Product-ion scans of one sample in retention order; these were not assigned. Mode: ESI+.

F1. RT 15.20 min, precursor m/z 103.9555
62.929 100
60.081 99
58.065 46
56.050 7

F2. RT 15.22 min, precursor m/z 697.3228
601.243 55
587.226 9
573.246 11
559.232 6
557.252 19
555.203 13
531.203 8
529.222 100
528.211 8
527.206 58
517.221 9
511.211 3
503.211 3
501.223 3
500.220 10
499.212 23
210.109 4
81.070 4

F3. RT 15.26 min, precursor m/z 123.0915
123.092 100
108.077 3
108.069 3
106.066 1
96.081 1
95.049 1
82.065 33
81.070 5
81.057 1
80.058 5
80.050 4
79.054 6
67.054 4
67.042 5
65.039 2
55.054 5
54.042 1
53.039 2

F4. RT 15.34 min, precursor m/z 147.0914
147.092 11
123.964 6
105.954 12
79.054 3
64.927 100

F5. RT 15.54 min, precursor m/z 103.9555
62.929 94
60.081 100
59.073 7
58.065 38

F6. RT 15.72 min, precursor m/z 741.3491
649.280 62
621.284 29
598.505 71
593.285 18
589.259 54
561.257 31
533.232 33
516.228 100
515.219 91
501.203 21
499.223 19
135.120 25
121.104 39
119.088 19
109.103 30
107.087 19
95.087 62
93.072 39

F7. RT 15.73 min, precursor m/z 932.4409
557.186 41
539.176 11
511.225 48
493.215 23
479.140 15
449.128 6
439.108 22
433.178 25
393.147 90
361.061 19
333.125 13
275.070 6
237.113 6
226.987 7
215.047 16
181.026 15
119.085 100
117.010 22

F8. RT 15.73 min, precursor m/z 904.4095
626.265 24
625.255 23
608.255 27
607.248 25
565.237 27
557.185 44
548.229 26
547.227 46
546.222 23
511.225 35
493.215 26
439.108 25
433.179 29
393.146 86
333.124 21
237.113 24
119.085 100
117.010 24

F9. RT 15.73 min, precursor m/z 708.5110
708.504 2
607.401 8
551.338 40
495.274 100
495.190 3
495.149 2
439.211 24
383.148 5

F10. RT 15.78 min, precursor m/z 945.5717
829.524 6
667.278 6
621.234 50
620.225 24
608.259 10
607.254 29
593.240 19
580.261 25
579.224 69
561.213 43
551.229 9
535.233 34
534.226 10
518.226 31
517.223 100
516.212 6
515.208 7
491.244 9

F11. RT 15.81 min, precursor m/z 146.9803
123.964 6
105.954 13
79.054 4
64.927 100

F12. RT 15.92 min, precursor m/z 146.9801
123.964 11
105.954 8
79.054 4
64.927 100

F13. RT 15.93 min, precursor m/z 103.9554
62.929 70
60.081 100
59.073 5
58.065 25

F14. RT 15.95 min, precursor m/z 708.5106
607.400 7
551.337 41
495.274 100
495.189 3
495.147 3
439.211 24
383.147 4

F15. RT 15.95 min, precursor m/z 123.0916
123.091 100
108.076 2
108.068 2
107.068 1
106.064 1
96.080 1
82.065 31
81.070 3
80.057 5
80.049 3
79.054 5
67.054 2
67.041 5
65.038 2
56.050 1
55.054 5
54.042 1
53.038 2

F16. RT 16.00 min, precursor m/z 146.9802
123.964 6
105.954 13
79.054 3
64.927 100

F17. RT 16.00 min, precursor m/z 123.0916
123.091 100
108.076 2
108.068 3
95.049 1
82.065 32
81.070 3
80.057 6
80.049 2
79.054 4
67.054 3
67.041 5
65.038 2
55.054 5
53.038 2

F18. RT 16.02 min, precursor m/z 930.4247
885.362 4
807.322 12
767.293 12
729.278 12
689.244 51
649.213 33
611.198 13
571.166 34
546.230 3
531.136 5
495.135 6
493.121 4
455.100 6
417.084 3
377.057 13
337.025 4
311.295 8
119.085 100

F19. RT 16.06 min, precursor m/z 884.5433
607.260 3
606.252 35
605.244 50
574.225 8
573.217 5
547.238 64
546.230 10
545.222 100
534.231 8
533.222 45
530.235 5
519.213 4
517.227 13
506.235 10
500.223 5
475.216 5
474.208 17
473.201 24

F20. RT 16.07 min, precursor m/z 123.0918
123.091 100
108.076 2
108.068 3
107.068 1
82.065 32
81.070 3
80.057 5
80.049 3
79.054 4
67.054 3
67.041 5
65.038 2
55.054 5
54.034 1
53.038 2

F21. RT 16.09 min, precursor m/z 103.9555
62.929 86
60.081 100
58.065 27
56.049 7

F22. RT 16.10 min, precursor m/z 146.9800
123.964 6
105.954 12
79.054 3
64.927 100

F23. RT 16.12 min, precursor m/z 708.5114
607.401 7
551.337 38
495.274 100
495.189 3
495.147 2
439.211 27
383.148 5
89.061 2

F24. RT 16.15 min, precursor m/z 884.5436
606.248 38
605.240 52
591.223 4
574.221 9
573.214 4
547.235 68
546.227 8
545.219 100
534.226 7
533.219 46
530.232 6
519.210 4
517.224 14
506.231 7
500.222 4
475.213 4
474.205 17
473.198 22

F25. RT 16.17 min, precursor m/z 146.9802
123.964 6
105.954 13
79.054 4
64.927 100

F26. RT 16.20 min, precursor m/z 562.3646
461.246 10
405.183 100
349.120 44
293.058 11
255.078 8
199.015 2
195.123 6
171.021 4
170.118 4
133.086 3
89.059 7

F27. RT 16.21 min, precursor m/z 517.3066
405.182 78
349.120 100
321.127 2
293.058 42
265.063 5
255.078 13
227.084 3
199.015 10
171.021 23
170.117 5
132.979 2
130.823 2
95.086 2

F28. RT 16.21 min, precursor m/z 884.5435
606.252 39
605.244 49
591.229 4
574.225 7
573.218 5
547.238 60
546.230 9
545.222 100
534.230 8
533.222 44
530.234 7
519.212 3
517.227 12
506.235 8
500.225 4
475.216 4
474.209 16
473.201 25

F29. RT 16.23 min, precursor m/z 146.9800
123.965 11
105.954 8
79.054 4
64.927 100

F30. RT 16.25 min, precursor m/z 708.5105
607.389 7
551.328 39
495.265 100
439.203 26
383.141 6
89.060 3

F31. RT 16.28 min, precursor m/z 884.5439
606.248 38
605.240 53
591.224 4
574.221 8
573.215 4
563.228 4
547.234 59
546.227 8
545.219 100
534.227 6
533.219 46
530.232 7
517.224 13
506.231 7
500.222 4
475.212 3
474.206 16
473.198 22

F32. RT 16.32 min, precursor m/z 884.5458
606.248 36
605.241 52
591.225 5
577.243 4
574.222 10
547.235 61
546.226 8
545.219 100
534.227 7
533.219 48
530.231 7
517.224 14
506.231 9
505.224 4
500.220 4
475.214 5
474.206 16
473.198 25

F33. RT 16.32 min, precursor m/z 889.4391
635.284 13
611.271 20
610.263 30
609.260 27
608.256 12
603.257 10
581.264 9
576.273 44
575.266 100
551.245 21
550.244 42
549.241 45
548.240 18
547.230 7
476.220 18
475.213 8
473.245 11
383.162 7

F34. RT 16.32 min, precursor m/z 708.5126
607.400 8
551.337 37
495.274 100
495.189 3
495.149 3
439.211 27
383.148 5

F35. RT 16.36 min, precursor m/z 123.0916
123.091 100
108.076 2
108.068 2
107.068 1
106.065 1
96.081 1
82.065 29
81.070 3
80.057 5
80.049 2
79.054 3
67.054 2
67.041 6
65.038 2
55.054 5
54.042 1
53.038 1

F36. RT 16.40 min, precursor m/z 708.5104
607.400 7
551.337 38
495.274 100
495.188 3
495.149 3
439.211 22
383.146 5
89.061 2

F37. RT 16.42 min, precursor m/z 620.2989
620.301 30
605.278 12
588.274 19
577.280 3
561.287 83
560.279 13
545.256 7
533.259 5
519.241 58
501.229 3
492.252 3
491.245 3
488.256 4
487.218 8
473.234 4
461.235 8
460.227 12
459.219 100

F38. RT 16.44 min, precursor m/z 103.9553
62.929 71
60.081 100
58.065 26

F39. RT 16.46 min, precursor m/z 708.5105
607.391 8
551.328 40
495.265 100
439.203 23
383.141 5
133.086 2
89.060 4

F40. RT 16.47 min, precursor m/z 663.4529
551.327 12
495.265 100
439.203 52
383.140 13
327.077 2

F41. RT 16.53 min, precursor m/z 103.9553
62.929 42
60.081 100
59.072 5
58.065 22

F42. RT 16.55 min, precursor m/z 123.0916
123.091 100
108.076 2
108.068 2
107.068 1
106.065 1
96.080 1
95.049 1
82.065 31
81.070 3
80.057 5
80.049 2
79.054 4
67.054 2
67.041 6
65.038 2
55.054 4
54.042 1
53.038 2

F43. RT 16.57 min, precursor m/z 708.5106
607.401 7
551.338 42
495.274 100
495.189 3
495.148 2
439.211 25
383.147 5
133.088 4
89.061 6

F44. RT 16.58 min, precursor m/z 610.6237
327.337 18
310.311 78
310.268 2
309.327 20
299.306 27
282.280 100
282.243 3
281.296 27

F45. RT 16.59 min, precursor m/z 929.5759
870.564 5
605.241 35
592.263 5
591.260 12
573.215 33
564.234 28
563.231 29
562.218 5
555.205 8
545.219 100
536.239 29
535.235 26
529.225 17
527.209 5
518.228 58
517.224 58
516.212 4
499.213 13

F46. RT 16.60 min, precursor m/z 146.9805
123.964 11
105.954 8
79.054 3
64.927 100

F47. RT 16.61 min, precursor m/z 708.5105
607.402 6
551.338 40
495.274 100
495.189 3
495.148 2
439.211 24
383.148 5
133.088 3
89.061 4

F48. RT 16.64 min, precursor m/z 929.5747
870.558 6
605.239 40
592.263 7
591.260 12
573.213 35
564.232 42
563.229 38
562.217 6
555.204 9
545.218 100
536.237 39
535.233 36
529.223 21
518.226 79
517.223 75
516.212 8
515.207 6
499.212 15

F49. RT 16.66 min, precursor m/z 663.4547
663.459 2
551.329 14
495.266 100
439.204 53
383.141 16
327.079 4

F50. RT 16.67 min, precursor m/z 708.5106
607.400 7
551.337 40
495.273 100
495.188 3
495.147 2
439.211 25
383.147 5
89.061 3

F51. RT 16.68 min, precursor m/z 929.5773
606.243 40
605.239 26
592.263 14
574.217 34
573.214 25
565.239 19
564.233 31
563.230 17
546.222 100
545.219 67
537.241 16
536.237 25
535.234 14
530.227 19
529.224 15
519.230 33
518.227 55
517.223 30

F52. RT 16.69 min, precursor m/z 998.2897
359.028 89
355.070 89
344.975 11
342.997 5
341.018 31
324.985 10
303.020 8
299.062 64
285.010 100
281.051 31
268.978 26
239.095 5
227.023 7
225.043 21
223.063 20
221.084 7
167.055 10
149.044 29

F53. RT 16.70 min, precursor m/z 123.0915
123.091 100
108.076 2
108.068 2
107.068 1
106.065 1
95.049 1
82.065 31
81.070 3
80.057 7
80.049 2
79.054 5
67.054 3
67.041 5
65.038 2
55.054 5
54.042 1
53.038 2

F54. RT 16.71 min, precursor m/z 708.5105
607.401 7
551.338 41
495.274 100
495.189 3
495.148 2
439.211 23
383.148 5
89.061 3

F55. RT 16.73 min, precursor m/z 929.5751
870.554 5
605.239 38
592.263 5
591.259 10
573.213 34
564.232 28
563.229 26
562.216 5
555.203 7
545.217 100
536.237 25
535.233 24
529.223 21
527.206 5
518.226 51
517.222 58
501.225 5
499.212 14

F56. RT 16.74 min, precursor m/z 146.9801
123.964 6
105.954 13
79.054 3
64.927 100

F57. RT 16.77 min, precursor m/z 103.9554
73.946 4
62.929 43
60.081 100
58.065 25

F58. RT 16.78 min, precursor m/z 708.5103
607.400 7
551.337 39
495.274 100
495.189 3
495.147 3
439.211 26
383.147 5
89.061 3

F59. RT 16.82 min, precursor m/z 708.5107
607.400 6
551.337 39
495.273 100
495.189 3
495.151 2
439.211 27
383.147 5

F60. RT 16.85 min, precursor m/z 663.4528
551.327 14
495.265 100
439.203 49
383.140 14
327.078 3

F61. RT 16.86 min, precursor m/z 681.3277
635.284 3
628.649 3
608.398 7
607.293 6
593.276 53
575.267 7
552.332 43
551.328 11
549.285 23
503.244 22
496.270 100
495.266 39
440.208 19
439.203 13
169.971 3
138.176 3
120.892 3

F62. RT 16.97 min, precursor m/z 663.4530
663.462 3
551.326 12
495.265 100
439.203 48
383.140 14
327.077 4

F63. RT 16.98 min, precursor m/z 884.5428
606.249 32
605.241 51
591.221 3
577.241 3
574.223 8
547.235 56
546.228 11
545.219 100
534.227 7
533.219 45
530.231 5
519.210 3
517.224 13
506.233 7
500.222 4
475.212 4
474.206 13
473.199 22

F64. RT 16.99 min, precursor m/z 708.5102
607.390 8
551.327 39
495.265 100
439.203 26
383.141 5

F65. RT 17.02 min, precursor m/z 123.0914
123.091 100
108.076 3
108.068 2
107.068 1
106.065 1
95.049 1
82.065 31
81.070 3
80.057 7
80.049 3
79.054 5
67.054 3
67.041 5
65.038 2
55.054 4
54.042 1
54.034 1
53.038 1

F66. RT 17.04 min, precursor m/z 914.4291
869.372 8
673.245 8
636.289 15
635.284 12
633.218 6
576.271 11
575.267 9
555.171 10
539.175 10
503.246 7
395.238 6
381.163 5
341.131 16
277.159 4
263.084 18
226.987 19
223.053 10
119.085 100

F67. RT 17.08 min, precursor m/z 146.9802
123.964 12
105.954 8
79.054 4
64.927 100

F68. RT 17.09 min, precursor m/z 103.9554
62.929 26
60.081 100
58.065 21

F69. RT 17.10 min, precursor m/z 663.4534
663.462 3
551.327 13
495.265 100
439.203 50
383.140 12
327.078 3

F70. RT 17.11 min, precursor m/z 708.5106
607.401 7
551.337 42
495.274 100
495.188 3
495.149 2
439.211 26
383.147 5

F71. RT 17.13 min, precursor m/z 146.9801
123.964 11
105.953 8
79.054 4
64.927 100

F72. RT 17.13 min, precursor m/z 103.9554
62.929 35
60.081 100
58.065 27

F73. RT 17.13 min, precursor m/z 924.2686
359.027 85
355.069 100
344.975 8
342.996 6
341.017 34
324.986 8
303.020 8
299.061 62
285.010 95
281.051 32
268.978 30
239.095 5
227.022 5
225.043 20
223.063 27
221.084 6
167.055 11
149.045 29

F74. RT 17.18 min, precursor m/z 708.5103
607.402 8
551.338 40
495.274 100
495.189 3
495.148 3
439.211 25
383.148 5

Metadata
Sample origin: Piper
Mass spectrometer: Orbitrap ID-X
Study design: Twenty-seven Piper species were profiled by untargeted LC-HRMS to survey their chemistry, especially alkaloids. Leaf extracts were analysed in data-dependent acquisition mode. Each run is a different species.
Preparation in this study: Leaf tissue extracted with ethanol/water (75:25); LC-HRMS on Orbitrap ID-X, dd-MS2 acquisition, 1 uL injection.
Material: leaf
Extract: ethanol/water 75:25
Method: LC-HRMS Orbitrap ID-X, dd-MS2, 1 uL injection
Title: Piper Plants LC-HRMS Screening
Keywords: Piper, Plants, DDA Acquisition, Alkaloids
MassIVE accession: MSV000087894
